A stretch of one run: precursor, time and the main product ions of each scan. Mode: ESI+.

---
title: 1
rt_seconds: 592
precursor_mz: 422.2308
mass_to_charge: [113.1321, 146.9806, 159.1234, 195.1356, 203.0464, 221.0511, 239.1592, 304.9838, 321.1413, 378.3230, 420.3478]
rel_int: [590, 344, 278, 999, 491, 377, 426, 344, 802, 360, 458]

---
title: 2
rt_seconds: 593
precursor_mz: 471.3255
mass_to_charge: [98.9860, 162.1257, 165.0946, 177.1078, 208.9099, 215.1588, 301.0168, 304.6962, 332.2254, 386.2194, 441.3346, 469.2328, 469.3250, 471.3284]
rel_int: [63, 58, 100, 76, 66, 68, 76, 74, 66, 74, 76, 66, 63, 999]

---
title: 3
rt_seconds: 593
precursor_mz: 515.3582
mass_to_charge: [123.0775, 172.1360, 199.8779, 242.2495, 253.1290, 264.2651, 274.2645, 292.8436, 317.9738, 381.2848, 512.5112, 512.6748, 513.4860, 515.3544]
rel_int: [53, 64, 62, 38, 35, 44, 42, 31, 38, 44, 33, 35, 42, 999]

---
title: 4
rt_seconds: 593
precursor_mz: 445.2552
mass_to_charge: [109.1003, 140.0408, 153.0533, 187.0377, 299.1532, 336.3275, 341.1914, 354.1967, 371.2170, 385.1480, 399.2393, 400.1310, 443.2948, 443.3320]
rel_int: [92, 78, 78, 72, 69, 107, 69, 72, 75, 72, 295, 72, 301, 999]

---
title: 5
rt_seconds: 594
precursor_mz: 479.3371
mass_to_charge: [82.9465, 97.1000, 98.9832, 124.9348, 205.1036, 227.1988, 268.1779, 278.9046, 309.0957, 311.1342, 409.1531, 453.9224, 476.2964, 477.8006]
rel_int: [83, 98, 999, 113, 98, 89, 211, 122, 143, 122, 83, 104, 104, 98]

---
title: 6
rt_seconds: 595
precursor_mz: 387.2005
mass_to_charge: [96.0881, 219.0654, 221.0401, 241.0998, 302.8047, 341.1917, 342.2003, 344.9822, 384.1349, 385.1926, 385.2280, 385.2635, 385.2882, 387.1947]
rel_int: [90, 62, 135, 69, 93, 242, 69, 80, 55, 66, 107, 363, 290, 999]

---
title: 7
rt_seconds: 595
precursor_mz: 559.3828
mass_to_charge: [82.9432, 87.0431, 124.0869, 187.1510, 264.1864, 308.9771, 375.1133, 461.2467, 515.3242, 516.3162, 532.9823, 544.3452, 557.3841, 559.3818]
rel_int: [85, 92, 227, 131, 125, 174, 72, 69, 118, 92, 79, 115, 82, 999]

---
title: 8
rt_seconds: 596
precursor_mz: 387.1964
mass_to_charge: [176.2070, 234.1527, 341.1959, 369.2228, 384.2747, 385.1620, 385.2456, 385.2894, 387.1985]
rel_int: [65, 54, 79, 56, 44, 47, 231, 194, 999]

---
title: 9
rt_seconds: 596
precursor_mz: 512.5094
mass_to_charge: [123.0659, 157.1197, 215.1622, 228.2392, 256.2648, 282.2844, 283.2717, 311.1745, 350.2597, 389.2693, 466.3903, 510.3998, 510.5031, 512.5067]
rel_int: [291, 308, 183, 408, 258, 208, 333, 191, 183, 166, 183, 924, 208, 999]

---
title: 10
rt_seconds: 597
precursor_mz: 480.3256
mass_to_charge: [98.9826, 100.9877, 124.9392, 146.9817, 206.9625, 272.9762, 311.1064, 332.8077, 357.2285, 365.2814, 436.3678, 474.8168, 478.3300, 480.3266]
rel_int: [168, 194, 355, 208, 174, 221, 255, 235, 235, 201, 194, 255, 228, 999]

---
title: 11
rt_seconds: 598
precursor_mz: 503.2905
mass_to_charge: [133.9679, 333.9467, 337.9687, 399.2505, 420.0766, 437.1915, 445.3609, 457.2685, 458.2738, 465.0050, 501.3221, 501.3813, 503.2859]
rel_int: [43, 56, 43, 86, 34, 35, 34, 134, 34, 32, 134, 104, 999]

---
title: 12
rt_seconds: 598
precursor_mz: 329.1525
mass_to_charge: [90.9751, 144.9847, 158.9622, 162.9969, 183.0787, 191.0108, 201.1560, 243.0986, 293.2829, 307.2060, 327.2760, 329.1571]
rel_int: [56, 65, 81, 59, 90, 84, 50, 68, 96, 53, 78, 999]

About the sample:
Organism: Homo sapiens
Acquired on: maXis impact HD
Sample: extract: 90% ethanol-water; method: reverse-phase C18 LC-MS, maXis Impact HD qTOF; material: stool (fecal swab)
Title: American Gut Phase 1 - Metabolomics
Tags: human, stool, fecal, metabolome
